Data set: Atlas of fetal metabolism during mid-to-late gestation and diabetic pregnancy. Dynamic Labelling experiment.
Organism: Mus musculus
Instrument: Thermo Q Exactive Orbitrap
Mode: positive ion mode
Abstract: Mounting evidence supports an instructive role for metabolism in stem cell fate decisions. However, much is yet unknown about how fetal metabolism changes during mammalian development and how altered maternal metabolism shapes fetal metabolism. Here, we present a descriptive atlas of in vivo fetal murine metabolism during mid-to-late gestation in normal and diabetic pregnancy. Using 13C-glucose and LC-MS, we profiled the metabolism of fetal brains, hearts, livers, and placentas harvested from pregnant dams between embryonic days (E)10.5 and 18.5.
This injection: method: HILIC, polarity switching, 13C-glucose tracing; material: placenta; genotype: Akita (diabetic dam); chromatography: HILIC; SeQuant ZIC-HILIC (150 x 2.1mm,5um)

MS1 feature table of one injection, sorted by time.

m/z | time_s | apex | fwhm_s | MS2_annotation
228.074 | 440 | 9.5e4 | 13 |
106.050 | 443 | 2.6e5 | 22 |
110.071 | 443 | 2.1e5 | 22 |
150.067 | 443 | 2.1e5 | 10 |
222.029 | 446 | 1.6e6 | 25 | C5H14NO4P [M+K]+
216.062 | 446 | 3.8e5 | 22 |
238.044 | 446 | 9.2e4 | 19 |
250.050 | 449 | 2.1e6 | 35 | C7H17KNO4S+
146.092 | 449 | 1.9e6 | 12 | C5H12N3O2+
275.052 | 449 | 4.6e5 | 12 |
113.000 | 449 | 9.6e4 | 12 |
184.073 | 452 | 3.5e7 | 29 | C5H15NO4P+
192.032 | 452 | 7.4e5 | 16 |
146.027 | 452 | 4.3e5 | 16 |
160.108 | 452 | 3.0e5 | 16 |
125.000 | 452 | 1.8e5 | 29 |
185.070 | 452 | 1.2e5 | 29 |
195.042 | 452 | 1.1e5 | 16 |
206.055 | 455 | 1.1e6 | 29 |
262.050 | 455 | 4.0e5 | 29 |
86.060 | 455 | 3.4e5 | 13 |
184.064 | 455 | 2.5e5 | 22 |
367.138 | 455 | 2.0e5 | 22 |
88.040 | 455 | 2.0e5 | 19 |
184.066 | 455 | 1.9e5 | 35 |
395.160 | 455 | 1.1e5 | 22 |
417.141 | 455 | 9.1e4 | 16 |
76.040 | 455 | 8.0e4 | 19 |
104.071 | 459 | 9.1e5 | 16 |
87.044 | 459 | 4.2e5 | 13 |
336.139 | 459 | 1.3e5 | 23 |
178.008 | 459 | 8.1e4 | 16 |
214.058 | 462 | 2.8e5 | 20 |
98.984 | 462 | 1.1e5 | 33 |
276.118 | 462 | 1.0e5 | 23 |
101.060 | 462 | 9.2e4 | 16 |
118.086 | 465 | 4.3e6 | 13 |
162.112 | 465 | 3.9e6 | 13 |
132.077 | 465 | 1.6e6 | 13 | C4H10N3O2+
159.076 | 465 | 1.5e6 | 20 | C6H11N2O3+
176.103 | 465 | 1.0e6 | 20 | Citrulline, C6H13N3O3 [M+H]+
198.084 | 465 | 4.1e5 | 20 |
204.122 | 465 | 1.8e5 | 10 |
113.071 | 465 | 1.6e5 | 20 |
116.071 | 465 | 1.5e5 | 17 |
126.022 | 465 | 1.2e5 | 13 |
152.049 | 469 | 7.4e5 | 17 |
168.043 | 469 | 5.5e5 | 13 |
128.953 | 469 | 1.4e5 | 27 |
511.095 | 469 | 1.4e5 | 20 |
489.113 | 472 | 1.3e6 | 20 | Citicoline, C14H26N4O11P2 [M+H]+
325.042 | 472 | 8.4e4 | 24 |
118.061 | 475 | 8.3e6 | 14 |
212.043 | 475 | 1.2e6 | 24 |
101.035 | 475 | 2.5e5 | 14 |
329.148 | 475 | 2.0e5 | 17 |
216.014 | 475 | 1.1e5 | 20 |
278.124 | 475 | 1.0e5 | 20 |
119.058 | 475 | 8.9e4 | 14 |
218.149 | 479 | 2.7e5 | 14 | C9H20N3O3+
457.167 | 479 | 1.5e5 | 17 |
246.155 | 479 | 1.2e5 | 20 |
568.183 | 479 | 9.4e4 | 34 |
608.087 | 482 | 6.0e5 | 17 |
204.086 | 482 | 5.5e5 | 20 |
138.055 | 482 | 1.8e5 | 20 | C7H8NO2+
630.068 | 482 | 1.7e5 | 20 |
112.051 | 482 | 1.1e5 | 27 |
234.076 | 486 | 9.5e5 | 53 |
114.066 | 486 | 1.5e5 | 24 |
324.058 | 486 | 1.2e5 | 20 |
615.152 | 486 | 1.0e5 | 20 |
365.104 | 489 | 1.9e5 | 24 |
381.078 | 489 | 9.3e4 | 20 |
102.055 | 489 | 8.3e4 | 24 |
399.143 | 492 | 2.1e6 | 17 | S-adenosyl-L-methionine, C15H22N6O5S [M+H]+
428.035 | 492 | 5.7e5 | 17 |
171.112 | 492 | 3.7e5 | 154 | C8H15N2O2+
250.093 | 492 | 1.8e5 | 17 |
142.026 | 496 | 3.4e6 | 20 |
164.008 | 496 | 5.7e5 | 23 |
283.044 | 496 | 4.0e5 | 17 |
113.115 | 496 | 2.2e5 | 92 |
120.966 | 496 | 2.1e5 | 20 |
305.026 | 496 | 2.0e5 | 20 |
353.113 | 496 | 8.7e4 | 20 |
185.990 | 499 | 1.5e5 | 33 |
79.022 | 499 | 1.1e5 | 141 |
308.090 | 502 | 1.1e5 | 44 |
276.154 | 509 | 5.0e5 | 20 | C11H21N3O5 [M+H]+
142.948 | 512 | 1.2e5 | 37 |
357.121 | 519 | 1.7e5 | 27 |
324.058 | 519 | 1.2e5 | 17 |
100.112 | 519 | 9.4e4 | 85 | C6H14N+
484.115 | 522 | 3.0e5 | 17 |
232.140 | 526 | 1.1e5 | 17 |
219.005 | 526 | 9.6e4 | 20 |
203.052 | 529 | 4.7e5 | 17 |
243.026 | 529 | 1.2e5 | 24 |
193.094 | 529 | 8.3e4 | 31 |
291.129 | 533 | 3.2e5 | 17 | Argininosuccinic acid, C10H18N4O6 [M+H]+
405.008 | 536 | 6.1e5 | 17 | C9H15N2O12P2+
584.087 | 536 | 1.2e5 | 17 |
527.156 | 536 | 1.1e5 | 27 |
589.042 | 536 | 9.5e4 | 17 |
427.093 | 539 | 4.5e5 | 17 |
449.075 | 539 | 1.0e5 | 17 |
364.064 | 546 | 1.3e5 | 17 |
261.036 | 550 | 1.2e5 | 21 |
283.018 | 553 | 1.3e5 | 20 |
127.039 | 553 | 9.4e4 | 17 |
98.984 | 553 | 8.3e4 | 20 |
508.001 | 557 | 1.3e6 | 17 |
171.112 | 557 | 4.1e5 | 41 | C8H15N2O2+
529.983 | 557 | 2.2e5 | 17 |
277.102 | 557 | 2.0e5 | 17 |
551.965 | 560 | 9.9e4 | 17 |
681.066 | 560 | 8.2e4 | 21 |
309.164 | 560 | 8.2e4 | 13 |
337.170 | 563 | 9.3e4 | 17 |
709.932 | 571 | 8.6e4 | 21 |
689.208 | 571 | 8.4e4 | 24 |
128.953 | 574 | 2.1e5 | 48 |
710.075 | 574 | 8.1e4 | 21 |
171.112 | 588 | 6.8e5 | 24 | C8H15N2O2+
162.112 | 588 | 3.5e5 | 20 | C7H16NO3+
184.073 | 588 | 3.3e5 | 17 | C5H15NO4P+
250.050 | 588 | 2.8e5 | 86 | C7H17KNO4S+
205.154 | 588 | 1.5e5 | 17 |
188.175 | 588 | 1.3e5 | 221 |
276.195 | 588 | 8.0e4 | 844 | C17H26NO2+
212.095 | 591 | 1.1e7 | 17 | C7H18NO4S+
613.157 | 591 | 6.5e6 | 17 |
307.082 | 591 | 1.9e6 | 17 |
234.076 | 591 | 1.1e6 | 45 |
635.139 | 591 | 1.0e6 | 17 |
242.641 | 591 | 6.0e5 | 14 |
308.081 | 591 | 1.3e5 | 17 |
657.121 | 591 | 1.3e5 | 17 |
484.115 | 591 | 8.3e4 | 17 |
755.088 | 591 | 8.2e4 | 17 |
556.136 | 594 | 8.3e4 | 14 |
164.920 | 598 | 1.4e5 | 27 |
175.144 | 605 | 4.3e5 | 17 | C8H19N2O2+
444.030 | 619 | 2.1e5 | 17 |
606.082 | 619 | 1.6e5 | 14 |
484.974 | 622 | 1.7e5 | 14 |
215.015 | 636 | 5.5e5 | 14 |
236.997 | 636 | 1.7e5 | 14 |
205.129 | 639 | 9.5e4 | 13 |
126.102 | 646 | 9.8e4 | 24 | C6H12N3+
322.991 | 649 | 1.0e5 | 17 | C6H13O11P2+
203.150 | 663 | 8.9e5 | 21 | C8H19N4O2+
128.953 | 670 | 3.1e5 | 183 |
191.138 | 680 | 3.3e5 | 17 |
116.071 | 684 | 4.6e5 | 24 | C5H10NO2+
133.097 | 684 | 3.6e5 | 24 |
115.087 | 684 | 1.3e5 | 24 |
523.996 | 684 | 8.3e4 | 17 |
298.186 | 690 | 1.4e5 | 21 |
131.118 | 697 | 9.2e4 | 14 |
114.091 | 704 | 2.5e5 | 129 |
131.118 | 704 | 1.3e5 | 14 |
189.159 | 708 | 1.8e6 | 17 | C9H21N2O2+
162.112 | 708 | 5.7e5 | 27 | C7H16NO3+
325.159 | 731 | 1.3e5 | 20 |
189.134 | 734 | 1.5e5 | 23 | C7H17N4O2+
144.102 | 734 | 1.0e5 | 26 | C7H14NO2+
161.128 | 738 | 1.3e6 | 23 | N-Methyllysine, C7H16N2O2 [M+H]+
130.086 | 738 | 2.1e5 | 20 |
322.076 | 758 | 1.7e5 | 14 | C11H16NO10+
344.057 | 758 | 1.4e5 | 14 | C11H15NNaO10+
79.022 | 764 | 1.1e5 | 193 |
84.081 | 771 | 2.0e5 | 10 |
112.087 | 771 | 1.2e5 | 23 |
130.086 | 777 | 3.7e6 | 19 | C6H12NO2+
250.050 | 777 | 1.1e5 | 56 | C7H17KNO4S+
359.163 | 777 | 9.7e4 | 16 |
147.112 | 780 | 5.6e6 | 19 |
169.094 | 780 | 5.5e5 | 19 |
191.076 | 780 | 4.3e5 | 19 |
84.081 | 780 | 4.3e5 | 16 | C5H10N+
148.116 | 780 | 3.8e5 | 19 |
358.199 | 780 | 2.1e5 | 16 |
129.102 | 780 | 1.7e5 | 19 |
114.091 | 790 | 1.7e5 | 43 |
79.022 | 797 | 1.1e5 | 36 |
113.115 | 797 | 1.1e5 | 23 |
104.107 | 804 | 8.7e5 | 10 |
175.118 | 813 | 1.6e7 | 23 | Arginine, C6H14N4O2 [M+H]+
158.092 | 813 | 2.3e5 | 26 | C6H12N3O2+
197.100 | 813 | 1.2e5 | 20 |
176.116 | 817 | 2.2e5 | 26 |
116.071 | 817 | 1.7e5 | 26 |
130.097 | 817 | 1.2e5 | 26 |
88.076 | 817 | 1.2e5 | 414 | C4H10NO+
175.111 | 817 | 1.0e5 | 23 |
105.110 | 823 | 5.5e5 | 23 |
88.076 | 853 | 1.1e5 | 50 |
246.180 | 863 | 6.6e5 | 27 | C11H24N3O3+
251.159 | 870 | 2.2e5 | 23 | C10H23N2O5+
114.091 | 870 | 1.8e5 | 103 |
189.134 | 873 | 2.3e6 | 23 | Homoarginine, C7H16N4O2 [M+H]+
88.076 | 906 | 1.1e5 | 73 |
143.039 | 916 | 1.6e5 | 106 |
160.075 | 926 | 1.3e5 | 20 |
114.091 | 950 | 1.6e5 | 33 |
160.075 | 960 | 2.3e5 | 63 |
104.071 | 960 | 1.1e5 | 225 | C4H10NO2+
88.076 | 960 | 1.1e5 | 23 |
143.039 | 966 | 2.0e5 | 50 |
88.076 | 976 | 1.1e5 | 13 | C4H10NO+
143.039 | 986 | 2.0e5 | 20 |
114.091 | 989 | 1.7e5 | 63 |
143.039 | 999 | 2.2e5 | 13 |
162.112 | 1009 | 2.6e5 | 13 |
114.091 | 1026 | 1.6e5 | 53 |
104.071 | 1035 | 1.1e5 | 43 |
143.039 | 1042 | 2.5e5 | 36 |
162.112 | 1059 | 3.5e5 | 13 |
143.039 | 1082 | 2.7e5 | 33 |
137.071 | 1085 | 3.2e5 | 29 | C7H9N2O+
104.071 | 1088 | 1.3e5 | 225 | C4H10NO2+
162.112 | 1098 | 4.6e5 | 13 | C7H16NO3+
143.039 | 1121 | 2.9e5 | 42 |
119.039 | 1150 | 9.2e4 | 194 |
114.091 | 1193 | 1.7e5 | 144 |
119.039 | 1203 | 1.0e5 | 59 |
114.091 | 1235 | 1.7e5 | 26 |
102.013 | 1238 | 9.5e4 | 262 |
88.076 | 1245 | 1.1e5 | 318 |
143.039 | 1248 | 3.3e5 | 124 |
198.000 | 1248 | 9.1e4 | 423 |
119.039 | 1251 | 1.1e5 | 55 |
174.000 | 1251 | 9.1e4 | 327 |
114.091 | 1268 | 1.7e5 | 52 |
102.013 | 1271 | 9.9e4 | 52 |
120.023 | 1281 | 2.2e5 | 396 |
104.071 | 1294 | 1.3e5 | 16 |
233.967 | 1294 | 8.5e4 | 314 |
239.138 | 1304 | 1.6e5 | 519 | C12H19N2O3+
119.040 | 1304 | 1.2e5 | 36 |
88.076 | 1304 | 1.1e5 | 75 |
102.013 | 1307 | 9.5e4 | 62 |
194.084 | 1310 | 2.9e5 | 387 | C7H16NO3S+
250.050 | 1317 | 1.3e5 | 479 | C7H17KNO4S+
143.039 | 1320 | 2.9e5 | 42 |
119.040 | 1333 | 1.1e5 | 36 |
79.022 | 1336 | 1.5e5 | 555 |
140.971 | 1365 | 1.3e5 | 57 |
180.963 | 1369 | 9.7e4 | 54 |
380.873 | 1372 | 3.5e5 | 20 |
446.845 | 1372 | 3.0e5 | 23 |
552.809 | 1372 | 1.6e5 | 20 |
212.032 | 1372 | 1.2e5 | 33 |
486.837 | 1372 | 1.2e5 | 23 |
424.863 | 1372 | 1.0e5 | 20 |
128.957 | 1372 | 9.6e4 | 20 |
402.881 | 1372 | 9.2e4 | 20 |
128.953 | 1376 | 1.7e7 | 37 |
234.917 | 1376 | 2.3e6 | 20 |
274.909 | 1376 | 1.7e6 | 20 |
168.946 | 1376 | 1.2e6 | 24 |
234.076 | 1376 | 7.3e5 | 284 |
340.881 | 1376 | 7.0e5 | 20 |
79.022 | 1376 | 1.5e5 | 33 |
318.899 | 1376 | 1.4e5 | 20 |
208.938 | 1376 | 9.9e4 | 31 |
405.198 | 1379 | 1.9e5 | 17 |
383.216 | 1379 | 8.2e4 | 17 |
276.195 | 1382 | 1.1e6 | 13 | C17H26NO2+
149.023 | 1382 | 6.3e5 | 17 |
316.187 | 1382 | 3.5e5 | 13 |
228.195 | 1382 | 2.8e5 | 17 | C13H26NO2+
172.133 | 1382 | 2.7e5 | 17 | C9H18NO2+
230.247 | 1382 | 2.2e5 | 13 |
290.268 | 1382 | 2.1e5 | 13 |
109.101 | 1382 | 1.7e5 | 17 |
155.106 | 1382 | 1.4e5 | 17 |
250.177 | 1382 | 1.2e5 | 10 |
275.257 | 1382 | 1.2e5 | 10 |
365.206 | 1382 | 9.3e4 | 17 |
194.114 | 1382 | 8.1e4 | 13 |
258.278 | 1386 | 2.1e5 | 13 |
88.076 | 1386 | 1.4e5 | 17 |
313.142 | 1386 | 1.3e5 | 13 |
205.085 | 1386 | 1.2e5 | 17 |
237.195 | 1386 | 1.0e5 | 17 |
144.982 | 1386 | 9.7e4 | 20 |
279.092 | 1389 | 9.0e5 | 14 |
338.340 | 1389 | 7.3e5 | 14 |
114.091 | 1389 | 2.0e5 | 151 |
256.263 | 1389 | 1.3e5 | 14 |
202.180 | 1399 | 1.8e5 | 38 |
663.451 | 1399 | 1.4e5 | 21 |
88.076 | 1403 | 1.4e5 | 17 |
88.076 | 1424 | 1.3e5 | 34 |
88.076 | 1451 | 1.0e5 | 24 |
88.076 | 1489 | 9.4e4 | 24 |
95.086 | 1502 | 8.6e4 | 48 | C7H11+
88.076 | 1537 | 9.9e4 | 34 |
168.946 | 1547 | 2.3e5 | 21 |
95.086 | 1561 | 9.2e4 | 21 | C7H11+
168.946 | 1564 | 2.1e5 | 67 |
88.076 | 1564 | 9.5e4 | 74 |
88.076 | 1628 | 9.0e4 | 44 |
95.086 | 1638 | 1.0e5 | 24 | C7H11+
